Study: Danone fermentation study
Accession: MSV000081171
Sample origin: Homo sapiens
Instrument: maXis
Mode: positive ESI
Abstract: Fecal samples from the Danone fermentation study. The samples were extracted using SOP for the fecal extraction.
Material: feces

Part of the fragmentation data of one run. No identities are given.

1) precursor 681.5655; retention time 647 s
81.0341	2
228.8136	2
282.2740	2
286.8517	2
337.1044	36
338.1008	9
351.2362	2
365.1368	71
366.1350	12
383.1228	2
439.1968	5
495.2723	5
551.3284	3
607.3953	6
651.9959	2
660.4448	2
663.4557	4
678.4005	5
679.4143	7
679.4626	9
679.5740	2
681.5638	100

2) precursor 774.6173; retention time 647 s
81.0243	6
157.1165	7
226.9529	6
236.9882	6
246.2563	7
296.0179	6
365.1341	8
474.2755	6
573.4396	6
706.5643	11
706.6335	100
707.6354	14
708.6432	10
728.6293	7
749.1956	6
770.6221	62
770.7316	7
771.4278	9
771.6291	50
772.4693	8
772.6191	8
772.8149	7

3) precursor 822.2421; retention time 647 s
87.0411	33
164.9219	19
186.1252	21
200.1187	20
258.1758	17
283.2611	20
295.1905	14
447.2975	14
467.3003	14
519.3644	16
641.9369	17
706.5027	15
786.5413	19
787.0293	15
791.2111	16
797.8796	27
802.8928	22
803.2213	20
804.2380	22
819.0720	18
820.2307	100
820.5775	70

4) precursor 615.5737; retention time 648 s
87.0424	56
101.0956	21
133.0844	17
207.0700	16
234.8965	19
235.1628	24
256.8006	19
322.7348	16
325.0824	18
531.3058	24
552.8578	18
559.4968	18
573.3649	65
582.3770	36
588.8893	17
597.4730	17
611.8561	24
611.8988	17
612.3450	18
612.3977	100
612.9116	54
613.3419	31

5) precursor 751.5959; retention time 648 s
87.0426	4
94.0640	4
124.0863	7
200.1192	4
283.2606	4
309.2453	4
338.0747	5
641.7074	5
656.5939	6
670.4527	5
725.5064	6
725.6340	4
725.8368	12
726.1592	7
747.5530	4
748.4998	15
748.8454	4
749.0236	11
749.5253	12
749.6165	7
749.8539	6
751.6057	100

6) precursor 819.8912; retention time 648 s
87.0432	29
101.0954	26
132.9830	17
203.1289	23
226.9483	16
283.2679	17
305.8680	19
429.2809	16
619.4067	16
677.1440	16
802.0596	17
806.5680	17
815.5575	49
816.0659	95
816.5689	100
817.0715	46
817.1220	20
817.4377	32
817.5896	16
818.1071	28
818.2081	26
818.2606	20

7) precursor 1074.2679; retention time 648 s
87.0420	38
117.0917	12
157.1087	19
255.1646	16
306.1775	12
451.7804	15
475.2909	14
517.3344	13
522.7738	13
661.4427	20
737.5067	19
765.4943	14
859.5226	22
872.2759	15
895.9106	14
955.4551	15
974.6329	17
1052.7157	89
1070.7606	25
1071.2565	18
1071.3887	13
1074.2561	100

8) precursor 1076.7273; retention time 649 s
81.0301	22
87.0449	20
157.1233	20
175.1285	20
203.1244	33
235.1661	14
304.9646	14
359.2095	14
447.2802	17
821.8743	17
853.5765	18
911.6204	16
922.0836	15
1041.7661	16
1047.1764	17
1052.7478	16
1053.1527	18
1073.2579	60
1073.7543	100
1074.2617	78
1074.7661	83
1074.8331	26

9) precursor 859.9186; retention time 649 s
99.0790	74
101.0924	80
117.0899	87
244.1630	94
325.2299	78
447.2853	65
476.3390	62
496.3403	94
496.8379	85
506.3428	61
545.3699	61
554.3738	80
612.4089	79
670.4644	69
670.9503	71
699.9845	85
795.5389	99
803.2262	60
853.5984	100
854.5735	86
857.6736	95
857.9755	95

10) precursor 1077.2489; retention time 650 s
75.0426	3
87.0417	11
99.0815	5
175.1038	3
186.1239	3
447.2986	6
472.3094	3
823.5513	3
939.6351	3
1052.7294	7
1053.2300	4
1054.7059	5
1073.2521	16
1073.7582	22
1074.0818	4
1074.2781	12
1074.6868	5
1074.7632	16
1075.0458	3
1075.2855	6
1075.7249	71
1077.2465	100

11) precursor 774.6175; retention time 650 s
163.1485	7
281.9153	9
293.1908	8
337.1006	6
429.0707	6
452.3091	7
555.0114	6
631.4653	8
651.6853	8
706.6349	100
707.6386	51
708.1782	6
708.6467	7
709.6653	7
725.4941	11
726.1666	8
726.9911	7
745.4929	7
770.6237	20
771.6309	19
772.0197	13
774.6254	6

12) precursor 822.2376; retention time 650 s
87.0408	16
117.0882	27
203.1307	12
233.1635	11
337.1100	18
357.2181	13
475.2835	14
496.8455	13
563.3679	14
786.5339	20
787.5763	12
802.8857	48
803.2224	22
804.5618	15
806.2239	13
806.5581	12
818.2314	20
819.9222	12
820.0873	14
820.2402	100
820.3205	16
820.5817	53

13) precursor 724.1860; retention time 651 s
87.0426	18
99.0784	11
117.0895	17
215.1442	16
233.1734	8
283.2621	12
438.2845	10
439.2108	9
563.3715	8
679.4582	10
685.4335	100
686.4355	45
699.4736	10
721.5029	17
721.6368	12
724.1800	18

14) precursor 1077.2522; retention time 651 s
87.0428	10
117.0890	6
186.1286	3
430.9147	3
737.4996	4
738.5026	4
902.6111	3
961.6509	3
990.7275	3
1052.7253	4
1053.2277	10
1068.5009	4
1073.2617	9
1073.7527	9
1074.2660	18
1074.7610	16
1075.2410	8
1075.2811	6
1075.5906	6
1075.6592	4
1075.7284	54
1077.2529	100

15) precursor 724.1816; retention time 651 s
87.0426	19
99.0814	17
117.0899	29
157.1023	15
157.1209	12
175.1336	12
229.1389	13
244.1655	13
267.1772	18
305.8660	15
438.2909	12
447.2985	12
505.3313	13
685.4333	100
686.4374	45
718.5064	19
718.8436	12
720.4916	13
721.5054	43
721.6394	12
722.5193	13
724.1750	36

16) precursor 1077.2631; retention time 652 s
87.0430	4
177.1229	3
337.1173	3
343.2499	3
563.3901	3
796.5483	4
853.6038	4
911.6205	6
936.5314	4
1027.7037	4
1052.7356	3
1053.2141	3
1060.0841	3
1073.2510	7
1073.7511	8
1074.1637	4
1074.2678	23
1074.7737	12
1075.2775	10
1075.6432	5
1075.7220	47
1077.2500	100

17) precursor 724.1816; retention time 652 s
81.0300	24
101.0949	15
117.0886	45
175.1338	22
215.1471	34
233.1729	15
244.1645	20
302.2073	15
305.8722	15
325.2170	19
429.2816	16
447.2887	21
467.3101	19
679.4626	19
685.4382	100
686.4322	68
718.1722	17
721.5040	32
721.6291	18
722.5123	24
724.1846	83

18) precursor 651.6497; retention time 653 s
305.8679	2
312.2162	3
337.0337	2
337.1051	100
338.0672	3
338.1063	33
339.1059	3
380.7605	2
438.2300	3
462.3563	4
583.4026	3
587.5398	3
635.0041	3
643.4584	3
643.5556	2
648.1019	7
648.4391	11
648.8387	2
649.0011	2
649.1075	2
649.4158	6
649.4733	2

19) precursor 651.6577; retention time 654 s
293.1972	4
325.2153	2
326.9786	2
329.7397	3
336.9692	2
337.1049	100
338.1085	28
339.1068	2
351.2275	2
380.0895	2
416.2672	2
563.4154	2
567.4449	2
608.4219	2
641.4335	2
647.9183	2
648.1044	3
648.4376	15
648.7758	5
648.9475	3
649.4075	4
649.4437	4

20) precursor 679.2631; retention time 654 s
158.9628	5
264.1734	3
272.7645	2
283.2620	12
337.1040	45
338.1073	12
365.1366	100
366.1401	18
367.1461	3
439.2094	3
495.2660	5
552.3170	2
615.5776	2
675.9597	6
676.4702	3
676.6050	4
676.7645	3
677.3594	4
677.4082	36
677.5042	3
677.5997	3

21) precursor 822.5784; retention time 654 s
87.0406	8
99.0811	7
117.0880	7
159.1371	7
233.1708	7
389.2557	8
615.5883	10
687.8076	7
704.4630	6
726.5045	7
742.4759	7
802.9134	8
806.8788	7
818.5640	10
819.5970	14
819.8965	19
820.2416	20
820.5611	37
820.7438	7
820.9106	18
821.0572	10
822.5699	100

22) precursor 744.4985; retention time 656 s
87.0432	20
117.0840	11
276.3476	12
305.8802	12
309.2784	13
315.8681	11
339.1183	11
401.2328	17
409.2461	13
474.9595	11
481.3194	12
598.4073	12
603.4128	11
615.5922	15
725.1362	18
725.4966	17
725.8305	86
726.1707	39
726.5078	12
742.5377	28
742.8392	32
744.5040	100

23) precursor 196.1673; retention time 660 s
99.0784	12
109.0968	3
138.1385	5
154.1578	12
155.1419	15
175.9285	5
196.1694	100

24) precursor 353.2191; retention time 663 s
121.1018	3
121.9861	3
124.0844	19
148.0874	12
150.0829	3
164.9152	3
201.8922	3
215.0238	3
216.9320	3
230.0543	3
230.1399	100
231.1201	7
231.1448	18
232.1492	4
254.1394	4
278.8684	3
288.9013	3
301.8943	3
306.8365	3
307.9068	3
323.1140	3
353.2223	5

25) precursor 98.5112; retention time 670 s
75.9427	4
80.9724	5
87.0029	100
87.9951	5
88.0203	5
90.9462	4
93.0582	7
96.0083	52
97.0065	15

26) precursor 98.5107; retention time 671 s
77.9972	9
80.9623	2
86.0061	12
86.9803	4
87.0034	87
88.0043	4
88.9509	4
90.9424	8
92.9473	3
93.0008	5
95.0109	7
96.0086	100
97.0107	10

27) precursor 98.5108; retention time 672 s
77.9101	3
77.9967	7
85.1160	4
86.0056	2
86.8867	3
87.0024	100
88.0037	5
88.0231	3
90.9462	11
96.0079	79
97.0080	24

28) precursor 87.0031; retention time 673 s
85.9602	7
86.0045	8
86.9440	4
87.0020	100

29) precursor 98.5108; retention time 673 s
77.9948	3
84.9438	5
86.0049	9
87.0026	100
88.0223	6
90.9474	24
94.9988	6
96.0080	57
97.0094	28

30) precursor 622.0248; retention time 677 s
114.8675	8
196.9604	7
274.9289	9
289.9473	8
290.9347	11
309.9587	10
329.9105	7
331.9585	14
350.8963	7
351.9629	7
393.9663	7
472.7114	7
477.3821	8
484.7921	9
499.0083	8
504.1896	7
508.2103	7
524.3766	8
540.0192	14
573.8107	8
590.8309	8
622.0273	100

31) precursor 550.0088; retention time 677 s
115.9571	24
133.9689	37
151.9809	9
229.9230	8
246.9030	5
321.7834	6
337.1043	8
382.2675	5
417.1681	6
420.7886	5
468.7595	7
473.7518	7
482.5012	7
494.7675	6
526.4936	10
526.9269	6
526.9902	100
527.4990	27
527.9941	11
528.9988	10
536.9946	10
537.4939	6

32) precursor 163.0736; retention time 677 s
105.0309	50
113.9621	6
117.9799	4
118.9422	4
118.9664	9
127.9715	8
139.9827	10
140.9800	6
159.9686	7
163.0754	100

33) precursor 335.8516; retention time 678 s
105.0321	8
215.0252	8
230.8833	8
234.1071	10
242.8673	10
250.8786	24
250.9154	8
252.9250	7
259.9399	7
268.8871	12
275.8758	10
277.0409	8
294.8225	8
295.8629	9
298.7941	11
311.8300	10
311.8819	8
312.8380	42
313.1139	9
314.8639	8
328.8483	14
330.8460	100

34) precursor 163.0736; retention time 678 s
98.9741	4
101.9382	9
105.0316	49
113.9593	10
117.9772	11
126.9741	6
128.0363	5
133.9534	4
138.9814	6
139.9790	11
145.0629	5
147.9890	9
148.9584	5
163.0746	100

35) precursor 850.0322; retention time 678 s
98.9842	10
143.1040	6
149.0557	6
245.9180	6
260.9555	6
328.9740	8
451.9603	8
539.1868	6
543.9530	6
620.5773	9
675.9847	10
682.7484	6
705.1167	7
709.5616	6
730.1198	6
747.6212	7
786.4474	6
792.0358	6
808.0027	100
809.0047	13
809.9844	7
839.9844	7

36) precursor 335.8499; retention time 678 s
150.0652	14
151.0653	12
232.8350	12
232.8665	23
242.8608	10
248.8820	9
250.8824	13
267.8856	20
268.8863	15
275.8798	14
281.8629	10
294.8226	13
306.8826	10
310.8428	12
311.0662	12
312.8312	54
314.8757	15
318.8755	10
319.8896	10
323.8504	11
328.8486	18
330.8485	100

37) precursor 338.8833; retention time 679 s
93.9653	2
98.9822	11
191.9380	3
314.8794	3
332.8170	2
332.8563	3
336.9750	2
337.1049	100

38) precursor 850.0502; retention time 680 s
149.0609	7
299.9268	6
319.9334	8
322.9329	6
411.9447	6
449.9772	9
543.9406	8
552.0145	6
563.9563	7
585.0648	6
616.2278	6
634.0262	7
641.6284	6
675.9783	22
693.9972	6
772.5198	6
807.9358	8
807.9963	100
808.9978	26
810.0111	7
819.6388	6
850.0464	53

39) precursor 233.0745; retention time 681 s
88.0739	24
105.0139	32
105.0474	42
113.9621	25
123.9679	20
162.8974	28
170.9156	81
179.0089	20
182.9760	20
188.8761	32
188.9289	48
191.9380	28
193.9320	100
201.9216	23
206.9437	42
208.9500	24
209.0648	26
210.9266	25
211.9400	82
217.1109	28
221.9692	37
229.9376	27

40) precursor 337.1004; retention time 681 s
98.9811	1
179.0166	1
187.9229	1
250.7991	2
250.8784	3
255.8919	1
266.9696	2
294.8284	1
295.8808	1
301.8609	1
305.3771	1
312.8344	7
313.8453	2
314.1350	1
314.8408	1
319.8785	1
320.8924	2
322.8356	1
330.3877	1
330.8477	13
331.8490	3
337.1024	100

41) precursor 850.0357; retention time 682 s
112.0391	4
149.0588	8
164.0769	4
175.9987	5
243.9428	5
477.4438	6
563.9721	5
573.6749	4
591.6659	4
669.9944	4
675.9666	11
732.9353	4
753.6064	4
776.5879	4
783.4626	5
790.0326	5
796.7010	5
807.8328	8
807.9986	100
808.5974	4
809.0036	29
809.9829	5

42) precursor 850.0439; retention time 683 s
245.9303	7
246.9181	6
339.9374	4
431.9394	4
451.9429	5
543.9625	7
563.9735	4
583.8402	5
583.9944	4
635.9655	4
675.9821	18
680.3857	3
696.9748	4
740.7493	4
758.2910	5
771.8983	4
807.5886	6
807.8890	5
808.0040	100
808.9917	25
809.9821	6
850.0414	28

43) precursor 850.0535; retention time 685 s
149.0619	11
153.0919	6
245.9355	9
267.0194	5
267.9117	6
276.9742	6
288.3052	7
299.7675	7
339.9302	6
451.9496	6
526.7438	6
543.9636	8
606.1340	8
623.5517	8
655.9818	13
675.9642	6
681.2570	7
681.4755	7
694.0105	6
808.0005	100
809.0112	17
850.0448	30

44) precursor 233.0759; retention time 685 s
85.9613	5
105.0355	7
113.9615	9
168.9893	7
170.9139	23
179.1060	9
180.0089	6
180.9059	10
186.9204	6
188.9206	8
193.9203	6
197.0155	16
209.9341	7
210.9377	9
211.8894	6
211.9392	17
212.9238	9
213.9187	7
217.1044	6
227.9345	6
229.8912	8
233.0774	100

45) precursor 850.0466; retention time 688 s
229.9214	4
245.9368	5
248.9172	4
289.0092	5
321.9222	4
328.9673	4
337.0857	4
431.9482	9
453.9737	5
495.9341	4
524.9539	4
554.7556	7
568.9552	6
664.6578	5
675.9745	20
681.6616	6
695.9805	5
754.7846	4
807.8025	7
807.9971	100
809.0026	28
850.0428	17

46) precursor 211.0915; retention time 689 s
99.0402	5
105.0084	5
105.0341	35
125.0581	4
133.1021	6
149.0603	100
150.0626	15
157.9643	4
160.9883	7
168.9980	3
170.9110	15
179.0046	6
180.9105	6
187.9240	6
188.9155	4
193.1136	10
193.9274	14
195.1174	8
201.8634	4
205.9969	6

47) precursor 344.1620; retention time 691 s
77.0366	4
105.0321	61
106.0336	5
163.0158	2
163.0421	6
163.0746	100
163.1732	3
164.0784	17
238.9241	3
246.8544	3
256.9358	2
260.8455	3
311.1976	2
315.3793	4
337.3756	3
337.8906	3
340.8921	3

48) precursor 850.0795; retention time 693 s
97.0255	6
175.9856	6
236.9296	5
245.9305	11
284.8634	5
299.9332	12
319.9378	9
320.9149	5
434.9681	6
497.2141	8
521.6426	5
563.9822	6
583.9670	6
647.2758	6
675.9661	9
694.0253	6
738.0870	6
752.6219	5
807.9940	100
808.9501	8
809.0052	13
810.0112	9

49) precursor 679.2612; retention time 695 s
82.0264	10
163.0735	5
330.8306	5
337.0635	10
337.1072	50
338.1045	8
350.7864	8
365.1350	100
366.0594	6
366.1069	8
366.1396	27
367.1415	6
420.7926	6
462.2014	5
466.3270	6
547.2076	6
557.2034	5
589.3503	8
609.6761	7
609.7250	5
630.6888	8
634.3546	5

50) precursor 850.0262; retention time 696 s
228.9173	6
245.9338	6
251.0134	4
276.8705	4
372.8387	7
411.8646	6
429.8431	4
543.9709	9
563.9559	5
587.9910	5
656.5500	4
675.9849	10
693.1173	5
706.5158	5
718.7637	5
772.2387	6
798.5027	6
807.8716	5
808.0012	100
808.1207	5
808.9950	20
809.9935	6

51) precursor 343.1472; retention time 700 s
105.0330	12
163.0744	100
164.0763	13
341.2578	2

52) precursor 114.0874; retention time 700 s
90.9466	100
90.9993	6
99.0067	6
100.9440	13
108.9556	32
109.0095	7

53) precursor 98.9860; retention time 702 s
87.0020	100
88.0023	16
96.0074	23
97.0053	20

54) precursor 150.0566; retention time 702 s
77.0414	7
88.0142	8
95.0841	9
105.0327	100
106.0305	6
110.0429	7
120.0230	11
131.9295	8
139.9803	8
146.9706	9

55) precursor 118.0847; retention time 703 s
76.9302	6
78.9630	11
85.9440	5
94.9428	6
106.0128	10
116.0471	7
118.0853	100

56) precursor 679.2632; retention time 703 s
144.1166	5
149.0557	5
179.0097	9
286.7888	5
309.1633	5
337.1083	28
338.1115	6
365.0082	6
365.1370	100
366.1392	28
445.2366	7
470.7944	5
475.8228	7
502.6732	5
507.7317	6
508.8109	6
552.3037	5
580.5840	5
596.7192	5
605.5443	5
624.7793	9
638.7064	4

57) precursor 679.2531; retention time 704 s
103.9537	19
105.0329	7
281.1655	7
337.1007	60
338.1004	10
338.7926	7
364.9085	10
365.0721	10
365.1326	100
365.7269	9
366.1433	45
448.7708	7
465.7708	11
472.9474	6
489.7621	8
539.7690	8
551.4855	11
579.8876	8
616.7969	7
642.4304	8
648.9564	8
654.6976	10

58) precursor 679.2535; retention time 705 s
337.1020	39
338.0959	4
365.0888	4
365.1367	100
366.1390	22
368.1534	4
401.0909	4
425.2232	5
429.7921	4
482.7834	3
497.7778	7
504.4455	6
519.2176	7
523.1229	4
528.3355	5
540.7473	4
554.4429	4
594.0156	4
615.6478	5
624.2200	4
631.7738	4
631.9366	6

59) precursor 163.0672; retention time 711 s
101.9817	7
105.0324	100
106.0377	10
116.9483	9
117.9812	19
120.9648	10
136.9470	6
139.9567	8
139.9821	20
152.9705	6
154.9899	12

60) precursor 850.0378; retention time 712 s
167.9397	7
227.9259	8
236.9590	7
245.9327	9
248.9075	14
291.9353	7
299.9169	9
336.9449	7
383.9360	9
388.8377	6
472.9639	8
488.7570	6
543.9860	12
602.7355	7
675.9972	17
706.8902	9
806.0995	8
808.0010	100
808.9081	6
808.9944	25
828.4837	7
850.0406	32

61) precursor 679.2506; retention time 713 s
163.0946	10
185.9417	10
305.8310	8
337.1021	55
338.1126	6
365.0107	7
365.1372	100
366.1418	29
367.1201	10
382.8106	8
391.7916	7
396.8864	7
453.7770	6
456.2740	6
483.3824	8
521.8983	10
557.2281	8
584.3517	7
612.3522	6
618.9921	9
634.4084	6
642.9543	7

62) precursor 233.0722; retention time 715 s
85.1000	42
105.0378	86
147.9759	42
154.9397	37
155.1073	58
161.9086	61
167.9508	35
170.9094	51
180.0035	37
181.8043	35
188.9267	63
193.9275	30
197.0117	100
211.9440	95
215.0227	56

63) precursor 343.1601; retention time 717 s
77.0393	5
105.0323	31
133.9751	3
135.0808	5
150.0714	6
162.1784	5
163.0494	12
163.0747	100
164.0787	16
165.0797	4
166.0781	3
198.0058	3
223.1320	3
257.0029	3
266.8529	4
279.3275	3
284.2598	4
292.8677	3
294.8530	3
315.1499	3
323.8368	3
332.1868	4
